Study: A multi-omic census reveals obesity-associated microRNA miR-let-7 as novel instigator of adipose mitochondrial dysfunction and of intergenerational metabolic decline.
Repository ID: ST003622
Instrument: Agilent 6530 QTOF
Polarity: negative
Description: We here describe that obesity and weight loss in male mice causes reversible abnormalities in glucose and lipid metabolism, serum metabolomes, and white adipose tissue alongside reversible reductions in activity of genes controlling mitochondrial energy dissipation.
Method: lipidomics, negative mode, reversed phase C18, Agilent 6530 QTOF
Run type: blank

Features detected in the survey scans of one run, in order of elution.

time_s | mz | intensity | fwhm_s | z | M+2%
484 | 202.038 | 1.3e3 | 2 | - | -
484 | 365.034 | 1.2e3 | 4 | - | -
484 | 731.013 | 1.0e3 | 11 | - | -
484 | 311.175 | 9.3e2 | 3 | - | -
484 | 203.030 | 1.3e3 | 4 | - | -
484 | 403.123 | 1.1e3 | 18 | - | -
484 | 192.962 | 9.3e2 | 15 | - | -
484 | 833.013 | 9.1e2 | 8 | - | -
485 | 613.005 | 1.5e3 | 64 | - | -
485 | 523.005 | 1.5e3 | 64 | - | -
485 | 723.668 | 1.1e3 | 11 | - | -
485 | 375.183 | 1.0e3 | 5 | - | -
485 | 687.005 | 9.5e2 | 33 | - | -
486 | 1177.784 | 9.5e2 | 31 | - | -
486 | 665.631 | 9.1e2 | 3 | - | -
487 | 780.633 | 1.4e3 | 10 | 1 | -
487 | 666.638 | 1.4e3 | 13 | - | -
487 | 181.073 | 1.1e3 | 16 | - | -
488 | 695.005 | 1.4e3 | 25 | - | -
488 | 307.028 | 1.2e3 | 19 | - | -
488 | 157.127 | 1.1e3 | 5 | - | -
488 | 180.976 | 1.0e3 | 7 | - | -
488 | 664.625 | 1.7e3 | 8 | - | -
488 | 195.994 | 1.2e3 | 5 | - | -
488 | 833.010 | 1.2e3 | 22 | - | -
488 | 182.993 | 1.0e3 | 12 | - | -
488 | 728.641 | 9.5e2 | 10 | - | -
489 | 403.005 | 1.5e3 | 4 | - | -
489 | 219.010 | 1.4e3 | 4 | - | -
489 | 777.013 | 1.0e3 | 15 | - | -
489 | 366.998 | 1.5e3 | 4 | - | -
489 | 806.649 | 1.5e3 | 8 | 1 | -
489 | 340.126 | 1.4e3 | 34 | - | -
489 | 611.312 | 1.2e3 | 80 | - | -
489 | 702.615 | 9.6e2 | 9 | - | -
489 | 724.995 | 9.2e2 | 7 | - | -
490 | 233.035 | 1.7e3 | 4 | - | -
490 | 284.992 | 1.3e3 | 6 | - | -
490 | 401.134 | 1.2e3 | 10 | - | -
490 | 810.645 | 1.1e3 | 12 | - | -
490 | 356.969 | 1.0e3 | 9 | - | -
490 | 729.639 | 1.0e3 | 7 | - | -
490 | 363.249 | 9.7e2 | 17 | - | -
491 | 98.944 | 1.3e3 | 41 | - | -
491 | 353.209 | 1.2e3 | 7 | - | -
491 | 255.013 | 1.0e3 | 5 | - | -
491 | 523.003 | 1.4e3 | 9 | - | -
492 | 202.988 | 1.2e3 | 17 | - | -
492 | 687.007 | 9.2e2 | 5 | - | -
492 | 766.982 | 9.5e2 | 70 | - | -
493 | 239.001 | 1.2e3 | 8 | - | -
493 | 319.232 | 9.4e2 | 10 | - | -
493 | 307.032 | 9.8e2 | 4 | - | -
494 | 367.006 | 1.1e3 | 3 | - | -
494 | 157.123 | 1.1e3 | 11 | - | -
494 | 225.998 | 9.9e2 | 6 | - | -
494 | 203.028 | 1.5e3 | 12 | - | -
494 | 567.012 | 1.3e3 | 42 | - | -
494 | 417.034 | 1.3e3 | 5 | - | -
494 | 198.977 | 1.1e3 | 9 | - | -
494 | 694.635 | 1.0e3 | 12 | - | -
495 | 731.008 | 1.0e3 | 9 | - | -
495 | 441.255 | 9.7e2 | 5 | - | -
495 | 531.003 | 1.7e3 | 27 | - | -
495 | 421.164 | 1.4e3 | 5 | - | -
495 | 98.942 | 1.2e3 | 2 | - | -
495 | 455.100 | 1.1e3 | 6 | - | -
495 | 649.017 | 9.8e2 | 4 | - | -
496 | 240.099 | 1.1e3 | 14 | - | -
496 | 656.886 | 9.9e2 | 27 | - | -
496 | 417.322 | 1.2e3 | 95 | - | -
496 | 180.977 | 1.2e3 | 7 | - | -
496 | 157.127 | 1.0e3 | 6 | - | -
497 | 423.135 | 1.2e3 | 20 | - | -
497 | 325.185 | 9.2e2 | 6 | - | -
497 | 364.978 | 9.2e2 | 8 | - | -
497 | 241.219 | 1.1e3 | 34 | - | -
497 | 389.031 | 9.9e2 | 8 | - | -
497 | 958.965 | 9.5e2 | 9 | - | -
498 | 520.968 | 1.3e3 | 15 | - | -
498 | 383.175 | 1.0e3 | 5 | - | -
498 | 478.990 | 9.8e2 | 5 | - | -
498 | 161.047 | 9.1e2 | 11 | - | -
499 | 309.181 | 1.6e3 | 2 | - | -
499 | 240.981 | 1.4e3 | 35 | - | -
499 | 96.970 | 1.3e3 | 10 | - | -
499 | 171.099 | 1.3e3 | 2 | - | -
499 | 850.675 | 1.2e3 | 11 | - | -
500 | 233.033 | 1.7e3 | 3 | - | -
500 | 523.002 | 1.4e3 | 12 | - | -
500 | 297.247 | 1.0e3 | 30 | - | -
501 | 415.308 | 1.7e3 | 168 | - | -
501 | 195.995 | 1.2e3 | 11 | - | -
501 | 455.104 | 1.1e3 | 9 | - | -
501 | 397.230 | 1.0e3 | 23 | - | -
501 | 335.037 | 1.7e3 | 26 | - | -
501 | 511.352 | 1.4e3 | 77 | - | -
501 | 656.896 | 1.0e3 | 4 | - | -
502 | 367.001 | 1.3e3 | 12 | - | -
502 | 269.248 | 1.2e3 | 4 | - | -
